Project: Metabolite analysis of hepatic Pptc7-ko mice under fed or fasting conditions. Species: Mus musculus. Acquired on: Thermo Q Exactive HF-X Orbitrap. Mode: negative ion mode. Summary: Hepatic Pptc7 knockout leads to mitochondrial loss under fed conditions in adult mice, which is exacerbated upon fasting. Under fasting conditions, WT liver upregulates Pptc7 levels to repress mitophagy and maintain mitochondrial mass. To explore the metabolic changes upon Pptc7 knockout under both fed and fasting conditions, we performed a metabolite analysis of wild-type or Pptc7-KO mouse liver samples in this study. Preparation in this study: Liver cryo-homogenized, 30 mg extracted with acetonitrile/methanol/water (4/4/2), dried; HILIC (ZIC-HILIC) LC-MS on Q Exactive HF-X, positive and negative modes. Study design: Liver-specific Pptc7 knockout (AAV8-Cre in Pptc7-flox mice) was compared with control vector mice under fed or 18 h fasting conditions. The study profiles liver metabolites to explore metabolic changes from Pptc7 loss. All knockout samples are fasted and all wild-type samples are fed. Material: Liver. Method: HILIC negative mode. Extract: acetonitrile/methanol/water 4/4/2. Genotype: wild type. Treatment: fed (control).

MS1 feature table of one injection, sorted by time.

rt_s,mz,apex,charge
732,440.9485,5.4e5,-
732,143.0338,5.2e5,-
733,141.4262,6.8e5,-
733,141.5146,6.6e5,-
734,140.9283,7.3e5,-
734,140.6055,6.5e5,-
739,148.9693,7.9e5,-
739,140.9857,1.3e6,-
742,124.0063,6.4e5,-
742,387.1174,6.0e5,1
745,330.9015,8.2e5,-
745,204.9357,6.6e5,-
746,221.0597,1.5e6,1
746,116.0244,1.1e6,-
746,99.0059,5.7e5,-
746,76.9689,5.1e5,-
746,140.9854,1.1e6,-
748,202.9383,1.7e6,-
748,136.9902,1.5e6,-
748,101.0234,3.5e6,-
748,140.9070,1.2e6,-
749,82.9531,1.8e6,-
749,253.0861,1.7e6,1
750,116.0244,1.3e6,-
750,76.9688,6.2e5,-
754,140.9849,8.5e5,-
756,140.9856,9.3e5,-
757,174.9466,1.8e6,-
757,96.9750,1.0e6,-
758,116.0244,1.2e6,-
758,184.0372,5.2e5,-
758,147.9620,4.8e5,-
760,119.9460,4.7e5,-
760,140.9851,1.0e6,-
761,82.9531,2.4e6,-
761,140.9073,1.5e6,-
761,154.8755,1.2e6,-
761,146.8493,6.6e5,-
761,147.0791,5.2e5,-
763,124.0063,6.7e5,-
766,76.9689,6.9e5,-
766,143.9905,1.4e6,-
767,136.9902,1.6e6,-
767,124.0006,1.3e6,-
767,84.9501,9.1e5,-
768,68.0131,6.3e5,-
768,155.0356,4.9e5,-
769,116.0244,1.2e6,-
769,141.1232,1.1e6,-
774,217.9885,2.3e6,-
774,222.0144,1.9e6,-
774,295.9662,1.7e6,-
774,373.9435,5.1e5,-
776,74.0237,1.1e6,-
778,155.0373,5.0e5,-
778,141.0477,4.9e5,-
781,124.0006,9.2e5,-
782,84.9501,1.1e6,-
783,154.0266,1.8e6,-
785,154.9650,5.1e5,-
788,116.0244,1.1e6,-
788,173.1024,9.0e5,1
790,136.9902,1.8e6,-
791,84.9501,1.2e6,-
793,168.0423,1.0e6,-
800,140.9853,1.1e6,-
803,84.9501,1.2e6,-
804,154.8759,1.6e6,-
804,172.8099,1.3e6,-
804,140.9076,9.4e5,-
807,88.0393,2.4e6,-
807,252.9239,8.2e5,-
808,155.0374,4.9e5,-
811,155.1241,1.0e6,-
812,140.9853,1.0e6,-
812,232.6942,6.6e5,-
812,306.0764,6.4e5,-
814,84.9501,1.4e6,-
814,76.9689,8.5e5,-
815,133.0133,2.4e6,-
817,172.9974,5.0e5,-
819,101.0234,2.3e6,-
821,116.0244,1.1e6,-
822,155.0352,5.8e5,-
823,124.0006,6.8e5,-
824,154.8759,1.5e6,-
824,140.9076,8.4e5,-
825,154.9671,5.4e5,-
825,172.9173,4.8e5,-
827,155.1281,6.7e5,-
829,84.9501,1.4e6,-
831,101.0233,2.1e6,-
831,140.9853,9.9e5,-
831,154.9651,6.0e5,-
831,172.9151,5.1e5,-
833,192.0423,6.5e5,-
837,688.7130,6.8e5,-
838,173.1070,4.9e5,-
840,155.1238,9.1e5,-
840,141.1227,5.2e5,-
840,88.0394,2.0e6,1
840,76.9684,7.0e5,-
841,84.9501,1.5e6,-
841,173.0001,5.4e5,-
842,76.9688,8.9e5,-
845,116.0244,1.1e6,-
846,76.9689,8.7e5,-
847,434.8609,9.6e5,-
847,629.7459,7.7e5,-
847,68.0131,5.7e5,-
849,101.0234,2.0e6,-
850,140.9853,1.0e6,-
850,154.9657,6.1e5,-
851,141.1228,4.7e5,-
852,101.0234,2.1e6,-
853,324.0826,5.3e5,-
854,236.9527,2.0e6,-
854,84.9501,1.7e6,-
854,245.0541,6.5e5,-
855,96.9686,2.2e6,-
855,415.9906,1.3e6,-
855,191.0191,1.2e6,-
855,194.9052,1.1e6,-
855,356.0236,7.6e5,-
855,320.0570,6.1e5,-
855,78.9580,4.0e6,-
855,133.0133,3.4e6,1
855,122.9843,1.2e6,1
855,116.9275,7.2e5,-
856,295.9199,1.0e6,-
856,246.0200,5.2e5,-
856,323.0313,4.9e5,-
856,237.9500,1.5e6,-
856,613.9015,5.1e5,-
859,96.9686,1.9e6,-
859,101.0234,2.1e6,-
859,95.9791,1.0e6,-
859,155.0354,6.3e5,-
861,76.9689,9.2e5,-
864,101.0234,2.2e6,-
864,91.0291,1.3e6,-
864,172.9155,5.4e5,-
864,136.9902,2.1e6,-
866,116.0244,1.1e6,1
867,88.0393,1.9e6,-
867,173.1069,6.0e5,-
868,154.8761,1.1e6,-
868,155.1238,5.7e5,-
868,173.1021,4.9e5,-
872,133.0133,1.6e6,-
875,136.9902,2.1e6,1
875,88.0393,1.9e6,-
875,96.9686,1.7e6,-
875,101.0234,2.1e6,-
877,136.9902,2.2e6,-
877,76.9689,8.7e5,-
879,84.9501,1.5e6,-
879,173.0002,5.4e5,-
880,336.8985,2.0e6,-
883,133.0133,1.6e6,1
883,172.8099,1.2e6,-
883,155.0362,6.6e5,-
883,172.9979,5.5e5,-
884,88.0393,1.8e6,-
885,471.8821,6.7e5,-
886,136.9902,2.1e6,-
886,96.9686,1.5e6,-
886,84.9501,1.4e6,-
892,96.9685,1.4e6,-
892,76.9689,8.7e5,-
893,155.0371,7.0e5,-
894,114.9352,4.9e5,-
896,136.9902,2.2e6,-
897,124.0006,6.8e5,-
898,101.0234,2.0e6,-
898,140.9853,1.1e6,-
899,84.9501,1.5e6,-
903,154.8758,1.5e6,-
903,172.8098,1.3e6,-
903,155.1241,1.0e6,-
903,173.1025,8.6e5,-
903,140.9075,7.7e5,-
903,232.6941,6.9e5,-
903,141.1231,5.0e5,-
905,172.9175,5.3e5,-
908,136.9902,2.3e6,-
908,88.0393,1.8e6,1
908,84.9501,1.3e6,-
910,76.9689,1.1e6,-
910,155.1278,5.2e5,-
911,140.9853,9.9e5,-
911,154.9648,7.0e5,-
911,172.9147,6.3e5,-
911,136.9349,4.7e5,-
914,154.8760,1.9e6,-
914,172.8100,1.6e6,-
914,155.1240,9.2e5,-
914,232.6944,8.5e5,-
914,173.1025,7.9e5,-
914,155.1277,7.1e5,-
